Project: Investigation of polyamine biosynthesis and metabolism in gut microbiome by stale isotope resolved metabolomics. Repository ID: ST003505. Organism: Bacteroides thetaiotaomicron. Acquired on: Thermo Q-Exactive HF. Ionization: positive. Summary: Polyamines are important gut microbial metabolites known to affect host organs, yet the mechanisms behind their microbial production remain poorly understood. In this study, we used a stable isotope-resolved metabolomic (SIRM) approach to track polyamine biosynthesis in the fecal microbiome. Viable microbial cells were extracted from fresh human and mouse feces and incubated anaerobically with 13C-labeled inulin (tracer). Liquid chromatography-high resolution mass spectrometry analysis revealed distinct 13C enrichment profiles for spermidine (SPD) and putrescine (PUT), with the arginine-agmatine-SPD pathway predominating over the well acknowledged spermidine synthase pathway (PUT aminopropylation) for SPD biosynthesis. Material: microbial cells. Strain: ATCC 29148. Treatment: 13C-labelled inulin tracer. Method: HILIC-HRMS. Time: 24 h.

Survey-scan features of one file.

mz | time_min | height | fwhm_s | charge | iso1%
187.0713 | 2.28 | 6.9e5 | 17 | - | -
276.1190 | 2.28 | 5.0e5 | 14 | - | -
132.0656 | 2.28 | 4.6e5 | 14 | - | -
243.0976 | 2.28 | 4.5e5 | 14 | - | -
160.0968 | 2.28 | 3.5e5 | 23 | - | -
313.2735 | 2.28 | 3.5e5 | 4 | - | -
274.0918 | 2.28 | 3.2e5 | 12 | - | -
194.0481 | 2.28 | 2.8e5 | 17 | - | -
249.1078 | 2.28 | 2.7e5 | 23 | - | -
218.1215 | 2.28 | 2.6e5 | 23 | - | -
341.3049 | 2.28 | 2.6e5 | 12 | - | -
197.1284 | 2.29 | 2.7e6 | 15 | 1 | 11
259.0923 | 2.29 | 1.5e6 | 14 | 1 | 12
229.1005 | 2.29 | 1.4e6 | 16 | - | -
217.0818 | 2.29 | 1.1e6 | 18 | - | -
229.1990 | 2.29 | 9.5e5 | 42 | - | -
172.1331 | 2.29 | 7.6e5 | 22 | - | -
467.3840 | 2.29 | 6.3e5 | 15 | - | -
159.0764 | 2.29 | 5.7e5 | 18 | - | -
282.1190 | 2.29 | 3.8e5 | 22 | - | -
256.2268 | 2.29 | 3.6e5 | 9 | - | -
214.1800 | 2.29 | 3.3e5 | 23 | - | -
200.1644 | 2.29 | 3.3e5 | 23 | - | -
191.1430 | 2.29 | 2.7e5 | 41 | - | -
209.1774 | 2.30 | 2.6e5 | 35 | - | -
192.0865 | 2.32 | 4.9e5 | 21 | - | -
226.1184 | 2.32 | 4.2e5 | 18 | - | -
198.1852 | 2.32 | 3.7e5 | 34 | - | -
120.0657 | 2.32 | 3.1e5 | 26 | - | -
90.0554 | 2.32 | 3.1e5 | 30 | - | -
258.1708 | 2.32 | 2.6e5 | 19 | - | -
216.0978 | 2.32 | 2.6e5 | 17 | - | -
173.0920 | 2.33 | 2.0e6 | 22 | - | -
168.0767 | 2.33 | 5.1e5 | 12 | - | -
186.0873 | 2.33 | 4.6e5 | 15 | - | -
265.1959 | 2.33 | 4.3e5 | 14 | - | -
227.1833 | 2.33 | 3.9e5 | 30 | - | -
206.1386 | 2.33 | 3.9e5 | 8 | - | -
281.2666 | 2.33 | 2.9e5 | 33 | - | -
225.1230 | 2.33 | 2.9e5 | 29 | - | -
148.0797 | 2.33 | 2.7e5 | 18 | - | -
411.3214 | 2.33 | 2.7e5 | 12 | - | -
244.0931 | 2.33 | 2.6e5 | 22 | - | -
171.1127 | 2.34 | 1.4e6 | 30 | - | -
243.6845 | 2.34 | 9.1e5 | 35 | - | -
198.0874 | 2.34 | 6.7e5 | 24 | - | -
208.1696 | 2.34 | 3.8e5 | 20 | - | -
304.8682 | 2.34 | 3.1e5 | 13 | - | -
134.0270 | 2.35 | 7.4e5 | 13 | - | -
381.2974 | 2.35 | 7.0e5 | 23 | 1 | 35
201.1233 | 2.35 | 6.1e5 | 12 | - | -
299.3054 | 2.35 | 5.0e5 | 39 | - | -
229.0404 | 2.35 | 3.3e5 | 9 | - | -
190.0709 | 2.35 | 2.6e5 | 19 | - | -
212.1029 | 2.36 | 2.8e6 | 29 | 1 | 11
226.1800 | 2.36 | 2.6e6 | 38 | - | -
284.2945 | 2.36 | 2.5e6 | 41 | - | -
217.1182 | 2.36 | 2.5e6 | 24 | - | -
230.0481 | 2.36 | 2.4e6 | 14 | - | -
256.2633 | 2.36 | 2.4e6 | 41 | 1 | 18
219.0974 | 2.36 | 1.5e6 | 27 | - | -
177.0869 | 2.36 | 1.5e6 | 20 | - | -
257.1679 | 2.36 | 1.3e6 | 41 | - | -
213.1233 | 2.36 | 1.2e6 | 24 | - | -
203.1025 | 2.36 | 1.1e6 | 22 | - | -
228.1342 | 2.36 | 9.6e5 | 12 | - | -
175.0713 | 2.36 | 9.5e5 | 21 | - | -
189.0869 | 2.36 | 7.3e5 | 27 | - | -
276.1340 | 2.36 | 5.4e5 | 13 | - | -
207.0975 | 2.36 | 4.8e5 | 15 | - | -
184.0716 | 2.36 | 4.8e5 | 21 | - | -
360.3208 | 2.36 | 4.1e5 | 17 | - | -
141.0658 | 2.36 | 3.9e5 | 20 | - | -
342.2636 | 2.36 | 3.8e5 | 26 | - | -
427.2646 | 2.36 | 3.7e5 | 6 | - | -
229.0641 | 2.36 | 3.6e5 | 15 | - | -
468.4408 | 2.36 | 3.6e5 | 38 | - | -
172.0603 | 2.36 | 3.5e5 | 15 | - | -
171.0763 | 2.36 | 3.5e5 | 22 | - | -
252.1657 | 2.36 | 3.0e5 | 29 | - | -
173.1325 | 2.36 | 3.0e5 | 39 | - | -
237.1344 | 2.37 | 2.8e6 | 14 | 1 | 12
680.4795 | 2.37 | 1.7e6 | 37 | 1 | 44
280.2633 | 2.37 | 1.3e6 | 40 | - | -
440.4094 | 2.37 | 8.4e5 | 30 | - | -
209.1535 | 2.37 | 7.4e5 | 38 | - | -
204.0978 | 2.37 | 4.6e5 | 20 | - | -
262.1269 | 2.37 | 4.3e5 | 15 | - | -
285.1343 | 2.37 | 4.2e5 | 8 | - | -
555.3636 | 2.37 | 3.5e5 | 15 | - | -
139.0865 | 2.37 | 3.2e5 | 18 | - | -
236.1157 | 2.37 | 3.0e5 | 12 | - | -
263.1225 | 2.37 | 2.9e5 | 18 | - | -
362.3261 | 2.37 | 2.9e5 | 44 | - | -
243.1086 | 2.37 | 2.8e5 | 24 | - | -
261.2000 | 2.37 | 2.6e5 | 17 | - | -
206.1023 | 2.38 | 2.7e5 | 24 | - | -
610.1835 | 2.39 | 2.6e5 | 24 | - | -
685.2031 | 2.39 | 2.5e5 | 24 | - | -
329.3524 | 2.40 | 2.7e5 | 24 | - | -
214.1185 | 2.43 | 4.2e5 | 14 | - | -
156.1383 | 2.44 | 5.0e5 | 23 | - | -
242.1749 | 2.44 | 4.0e5 | 31 | - | -
195.0764 | 2.44 | 3.1e5 | 12 | - | -
215.1026 | 2.45 | 4.2e5 | 30 | - | -
185.0920 | 2.47 | 2.5e6 | 13 | - | -
100.0397 | 2.47 | 5.0e5 | 20 | - | -
663.4531 | 2.47 | 4.8e5 | 37 | - | -
234.0771 | 2.47 | 3.0e5 | 22 | - | -
709.5137 | 2.48 | 2.9e5 | 27 | - | -
166.0775 | 2.48 | 2.7e5 | 4 | - | -
218.0845 | 2.49 | 4.8e5 | 12 | - | -
363.2374 | 2.49 | 3.6e5 | 20 | - | -
166.0933 | 2.49 | 3.1e5 | 9 | - | -
444.3793 | 2.49 | 2.7e5 | 30 | - | -
148.0967 | 2.50 | 9.5e5 | 16 | - | -
224.1280 | 2.50 | 8.3e5 | 30 | - | -
300.7001 | 2.50 | 5.5e5 | 39 | - | -
375.3215 | 2.50 | 3.0e5 | 27 | - | -
182.0924 | 2.50 | 2.9e5 | 26 | - | -
460.2689 | 2.52 | 2.0e6 | 35 | 1 | 31
130.1590 | 2.52 | 1.9e6 | 3 | 1 | 9
245.1131 | 2.52 | 1.6e6 | 27 | 1 | 14
431.3840 | 2.52 | 1.6e6 | 30 | 1 | 27
503.4202 | 2.52 | 1.3e6 | 9 | 1 | 38
194.0846 | 2.52 | 1.3e6 | 35 | - | -
324.2167 | 2.52 | 1.1e6 | 32 | 1 | 20
288.2026 | 2.52 | 8.6e5 | 18 | - | -
402.3938 | 2.52 | 8.4e5 | 33 | 1 | 28
230.1028 | 2.52 | 8.3e5 | 16 | - | -
128.0707 | 2.52 | 5.9e5 | 34 | - | -
273.2534 | 2.52 | 5.9e5 | 37 | - | -
391.4942 | 2.52 | 4.4e5 | 14 | - | -
256.2087 | 2.52 | 3.3e5 | 15 | - | -
389.5880 | 2.52 | 3.0e5 | 26 | - | -
551.4049 | 2.52 | 3.0e5 | 10 | - | -
295.1950 | 2.52 | 2.9e5 | 18 | - | -
131.0492 | 2.52 | 2.8e5 | 10 | - | -
204.0866 | 2.52 | 2.7e5 | 23 | - | -
149.0598 | 2.52 | 2.6e5 | 13 | - | -
355.3679 | 2.53 | 2.1e6 | 71 | - | -
327.3367 | 2.53 | 1.4e6 | 31 | 1 | 29
260.1967 | 2.53 | 1.4e6 | 24 | - | -
268.1039 | 2.53 | 8.9e5 | 13 | - | -
648.4615 | 2.53 | 7.6e5 | 34 | - | -
114.0916 | 2.53 | 6.1e5 | 27 | - | -
103.0546 | 2.53 | 5.8e5 | 10 | - | -
708.5109 | 2.53 | 5.7e5 | 18 | - | -
473.2640 | 2.53 | 3.5e5 | 38 | - | -
759.2212 | 2.53 | 3.2e5 | 25 | - | -
248.1128 | 2.53 | 3.2e5 | 10 | - | -
113.1076 | 2.53 | 2.6e5 | 29 | - | -
157.0607 | 2.54 | 7.5e5 | 16 | - | -
194.1175 | 2.54 | 3.5e5 | 32 | - | -
118.0501 | 2.54 | 3.3e5 | 22 | - | -
447.3577 | 2.54 | 2.8e5 | 12 | - | -
292.1919 | 2.55 | 3.3e5 | 12 | - | -
130.1591 | 2.57 | 1.7e6 | 17 | - | -
139.0502 | 2.57 | 1.4e6 | 19 | - | -
144.1019 | 2.57 | 1.3e6 | 22 | - | -
404.3731 | 2.57 | 4.7e5 | 26 | - | -
127.0503 | 2.57 | 3.2e5 | 16 | - | -
277.1389 | 2.57 | 2.7e5 | 9 | - | -
498.8032 | 2.57 | 2.6e5 | 8 | - | -
246.1811 | 2.58 | 1.2e6 | 21 | - | -
758.2208 | 2.58 | 4.4e5 | 30 | - | -
294.8609 | 2.58 | 3.1e5 | 27 | - | -
170.0923 | 2.58 | 3.0e5 | 16 | - | -
169.0582 | 2.58 | 2.8e5 | 28 | - | -
370.0326 | 2.58 | 2.7e5 | 21 | - | -
132.0964 | 2.58 | 2.6e5 | 3 | - | -
684.2020 | 2.60 | 3.9e5 | 29 | - | -
532.4390 | 2.60 | 3.4e5 | 33 | - | -
86.0606 | 2.61 | 8.1e5 | 21 | - | -
370.2331 | 2.62 | 4.5e5 | 12 | - | -
362.2973 | 2.62 | 2.9e5 | 23 | - | -
214.0907 | 2.63 | 4.2e5 | 38 | - | -
441.4044 | 2.64 | 3.3e5 | 16 | - | -
384.4027 | 2.66 | 1.7e6 | 30 | - | -
356.3713 | 2.66 | 5.8e5 | 70 | - | -
133.0992 | 2.66 | 4.2e5 | 19 | - | -
74.0970 | 2.66 | 3.9e5 | 25 | - | -
325.3211 | 2.66 | 3.1e5 | 32 | - | -
320.6997 | 2.66 | 3.0e5 | 30 | - | -
391.9958 | 2.66 | 2.8e5 | 19 | - | -
278.1854 | 2.67 | 2.6e6 | 49 | 1 | 11
647.4581 | 2.67 | 1.4e6 | 34 | - | -
490.4098 | 2.67 | 6.4e5 | 11 | 1 | 24
285.2980 | 2.67 | 6.0e5 | 39 | - | -
347.4269 | 2.67 | 3.3e5 | 11 | - | -
518.4242 | 2.67 | 2.7e5 | 18 | - | -
313.3969 | 2.67 | 2.6e5 | 15 | - | -
642.6025 | 2.68 | 9.2e5 | 24 | - | -
413.3734 | 2.68 | 7.3e5 | 20 | 1 | 34
391.7451 | 2.68 | 4.8e5 | 23 | - | -
301.3211 | 2.68 | 2.6e5 | 35 | - | -
614.5712 | 2.69 | 1.1e6 | 49 | 1 | 44
304.8734 | 2.69 | 5.5e5 | 7 | - | -
462.3784 | 2.69 | 3.7e5 | 17 | - | -
156.0768 | 2.69 | 3.4e5 | 29 | - | -
